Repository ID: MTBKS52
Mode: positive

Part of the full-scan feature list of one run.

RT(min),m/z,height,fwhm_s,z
16.71,528.538,6.1e1,8,-
16.71,587.507,5.2e1,5,-
16.71,478.444,3.5e1,7,-
16.71,707.606,3.0e1,5,-
16.72,688.683,8.8e1,4,-
16.72,129.993,4.7e1,8,-
16.73,591.561,9.9e1,4,-
16.73,565.556,9.9e1,4,-
16.73,579.577,8.9e1,4,-
16.73,508.494,8.6e1,10,-
16.73,613.569,5.5e1,4,-
16.73,571.469,3.1e1,5,-
16.74,599.535,6.1e1,4,-
16.74,698.665,6.1e1,4,-
16.75,498.908,6.9e1,6,-
16.75,544.488,4.9e1,8,-
16.75,146.984,4.7e1,11,-
16.76,642.610,8.6e1,3,-
16.76,679.680,7.1e1,5,-
16.77,612.570,7.3e1,4,-
16.77,549.512,7.2e1,4,-
16.78,102.093,3.6e1,4,-
16.78,747.721,2.0e1,3,-
16.79,659.640,7.9e1,8,-
16.79,362.934,7.8e1,5,-
16.79,544.114,5.3e1,5,-
16.79,673.584,5.2e1,4,-
16.80,685.440,4.1e1,4,-
16.81,539.536,8.9e1,9,-
16.81,748.702,2.2e1,3,-
16.82,626.612,1.0e2,4,-
16.82,550.182,7.7e1,4,-
16.82,497.467,2.8e1,4,-
16.82,545.117,2.5e1,3,-
16.83,657.610,7.0e1,4,-
16.83,406.340,6.5e1,5,-
16.83,103.959,3.1e1,4,-
16.83,726.659,3.0e1,5,-
16.83,768.743,2.5e1,3,-
16.84,567.567,9.9e1,9,-
16.84,603.566,9.5e1,2,-
16.84,566.902,7.9e1,7,-
16.84,668.643,7.0e1,4,-
16.84,478.426,3.4e1,6,-
16.84,532.484,7.0e1,5,-
16.84,498.504,6.3e1,4,-
16.84,518.486,5.4e1,5,-
16.84,625.493,3.4e1,5,-
16.85,454.427,2.3e1,3,-
16.86,686.685,7.2e1,2,-
16.86,558.506,7.2e1,6,-
16.86,683.605,3.4e1,4,-
16.87,633.616,1.0e2,6,-
16.87,672.642,9.0e1,5,-
16.87,583.589,8.0e1,3,-
16.87,600.542,7.7e1,4,-
16.87,544.486,5.5e1,5,-
16.87,514.519,3.6e1,5,-
16.89,690.695,9.5e1,4,-
16.89,512.517,9.5e1,5,-
16.89,129.989,4.8e1,6,-
16.89,641.534,3.9e1,8,-
16.89,543.439,2.9e1,3,-
16.90,649.630,9.1e1,5,-
16.90,569.585,6.6e1,5,-
16.90,355.285,4.2e1,7,-
16.90,146.982,4.2e1,5,-
16.90,427.289,1.9e1,5,-
16.90,629.566,7.1e1,5,-
16.91,265.966,9.7e1,2,-
16.91,700.678,7.6e1,4,-
16.92,664.655,9.8e1,4,-
16.92,617.580,9.3e1,5,-
16.92,643.596,6.8e1,4,-
16.92,469.939,5.2e1,7,-
16.92,528.431,2.8e1,3,-
16.93,546.506,7.7e1,5,-
16.93,728.698,4.3e1,4,-
16.94,570.585,7.1e1,7,-
16.94,543.456,2.9e1,8,-
16.95,715.686,4.6e1,4,-
16.95,555.562,6.3e1,4,-
16.96,510.499,9.1e1,4,-
16.96,677.648,6.0e1,3,-
16.96,129.993,4.5e1,4,-
16.98,704.674,5.3e1,5,-
16.98,146.985,4.4e1,3,-
16.99,598.598,8.4e1,4,-
16.99,556.564,7.7e1,3,-
16.99,338.880,7.5e1,2,-
17.00,321.323,1.0e2,4,-
17.00,103.963,2.6e1,4,-
17.01,680.701,8.7e1,4,-
17.02,734.768,6.8e1,4,-
17.02,559.497,6.1e1,4,-
17.03,647.645,8.2e1,6,-
17.04,649.654,9.3e1,5,-
17.05,586.542,9.9e1,18,-
17.06,583.584,9.5e1,4,-
17.06,547.507,7.1e1,9,-
17.06,490.438,2.8e1,4,-
17.06,689.683,7.6e1,4,-
17.06,518.467,6.4e1,7,-
17.06,495.468,3.3e1,6,-
17.07,530.840,4.1e1,4,-
17.08,712.690,6.0e1,6,-
17.08,480.457,5.4e1,5,-
17.09,1013.811,2.3e1,3,-
17.10,462.857,3.1e1,4,-
17.12,532.495,8.7e1,4,-
17.12,601.552,8.6e1,6,-
17.12,498.484,7.4e1,6,-
17.12,468.448,3.6e1,4,-
17.12,539.537,9.4e1,10,-
17.13,703.692,6.5e1,3,-
17.13,129.992,5.3e1,11,-
17.13,756.724,4.5e1,5,-
17.13,727.693,4.4e1,5,-
17.13,530.851,3.9e1,5,-
17.14,144.987,1.0e2,36,-
17.14,656.601,9.0e1,2,-
17.14,584.641,5.8e1,4,-
17.15,736.775,3.5e1,5,-
17.16,675.663,7.8e1,4,-
17.16,657.619,7.0e1,5,-
17.17,605.913,5.9e1,7,-
17.17,514.521,5.9e1,3,-
17.17,326.884,4.8e1,5,-
17.17,740.692,3.6e1,4,-
17.18,535.500,8.2e1,3,-
17.18,838.853,6.7e1,4,-
17.18,731.700,5.6e1,5,-
17.19,518.461,6.5e1,4,-
17.19,504.451,4.7e1,4,-
17.19,809.861,4.2e1,6,-
17.19,742.785,3.8e1,3,-
17.20,601.542,9.9e1,6,-
17.20,422.341,9.0e1,4,-
17.21,469.937,6.2e1,3,-
17.22,626.624,9.1e1,5,-
17.22,429.317,3.9e1,5,-
17.23,561.507,7.3e1,5,-
17.23,802.816,6.6e1,6,-
17.23,1110.849,2.8e1,6,-
17.23,714.701,8.2e1,6,-
17.23,641.580,7.6e1,5,-
17.23,452.416,3.6e1,4,-
17.24,498.493,9.4e1,4,-
17.24,587.538,8.5e1,4,-
17.24,726.697,5.4e1,4,-
17.25,605.903,6.5e1,5,-
17.25,945.817,3.3e1,6,-
17.26,537.508,9.8e1,3,-
17.26,569.570,9.3e1,5,-
17.26,1006.796,2.6e1,3,-
17.27,717.723,4.2e1,3,-
17.27,444.335,3.4e1,8,-
17.28,601.553,1.0e2,5,-
17.28,147.936,2.2e1,8,-
17.28,514.543,5.3e1,6,-
17.28,505.454,3.8e1,3,-
17.28,735.783,3.2e1,7,-
17.29,613.530,6.0e1,3,-
17.29,683.593,4.8e1,5,-
17.30,498.502,6.3e1,2,-
17.30,877.846,4.9e1,4,-
17.30,497.482,3.3e1,5,-
17.31,629.579,9.0e1,7,-
17.31,469.940,7.0e1,4,-
17.31,775.512,5.5e1,4,-
17.31,519.481,4.6e1,4,-
17.32,512.519,1.0e2,11,-
17.32,702.885,1.0e2,5,-
17.32,586.533,1.0e2,2,-
17.32,509.498,5.3e1,3,-
17.32,1110.737,2.6e1,3,-
17.33,539.531,9.5e1,4,-
17.33,563.525,9.0e1,4,-
17.33,738.731,4.9e1,5,-
17.34,532.488,9.9e1,5,-
17.34,521.498,6.8e1,3,-
17.34,713.630,4.2e1,4,-
17.34,628.576,9.3e1,4,-
17.34,558.517,7.0e1,4,-
17.34,129.991,5.0e1,5,-
17.34,341.264,2.1e1,4,-
17.35,553.547,1.0e2,4,-
17.35,572.507,8.5e1,3,-
17.35,732.716,7.0e1,3,-
17.35,527.535,6.7e1,7,-
17.35,736.713,4.3e1,4,-
17.35,146.990,4.2e1,3,-
17.36,673.638,8.5e1,10,-
17.36,144.989,8.0e1,5,-
17.36,705.792,3.4e1,6,-
17.36,767.707,2.6e1,4,-
17.38,643.610,8.7e1,5,-
17.38,720.745,5.7e1,6,-
17.38,456.459,3.5e1,5,-
17.39,687.652,7.9e1,9,-
